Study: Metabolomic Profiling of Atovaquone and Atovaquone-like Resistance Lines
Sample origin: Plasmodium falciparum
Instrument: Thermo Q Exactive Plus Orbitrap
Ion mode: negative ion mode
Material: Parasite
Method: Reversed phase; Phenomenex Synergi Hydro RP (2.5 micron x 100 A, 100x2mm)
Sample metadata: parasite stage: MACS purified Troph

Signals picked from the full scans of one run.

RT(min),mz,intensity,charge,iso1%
5.82,218.140,6.1e5,-,-
5.82,211.010,4.8e5,-,-
5.82,487.100,3.5e5,1,11
5.82,569.103,3.1e5,1,19
5.82,323.015,2.8e5,1,12
5.82,143.108,1.7e5,-,-
5.82,438.236,1.6e5,1,23
5.82,171.139,1.6e5,-,-
5.82,201.957,1.3e5,-,-
5.82,129.092,1.2e5,-,-
5.88,164.093,1.0e5,-,-
5.89,652.179,5.8e5,1,25
5.89,191.073,1.9e5,-,-
5.89,674.161,1.6e5,1,29
5.89,295.141,1.5e5,1,15
5.90,247.078,3.3e5,1,4
5.90,262.048,2.1e5,1,9
5.90,303.989,1.4e5,-,-
5.92,329.151,7.3e5,1,18
5.92,256.119,1.7e5,1,17
5.92,232.059,1.6e5,1,12
5.92,538.193,9.6e4,1,35
5.93,147.045,6.4e5,1,11
5.93,322.061,6.0e5,1,15
5.93,222.030,2.3e5,1,9
5.93,284.030,1.8e5,1,13
5.93,427.119,1.6e5,1,24
5.93,337.026,1.5e5,-,-
5.93,165.069,1.3e5,-,-
5.93,397.047,1.2e5,1,15
5.93,338.033,1.0e5,1,15
5.94,328.078,2.5e5,1,16
5.94,433.136,1.2e5,1,21
5.95,404.064,1.2e5,-,-
5.96,272.054,5.1e5,1,8
5.99,274.104,4.6e5,-,-
5.99,382.112,1.7e5,1,13
5.99,250.981,9.9e4,-,-
6.01,157.123,3.2e5,-,-
6.01,447.063,2.5e5,1,14
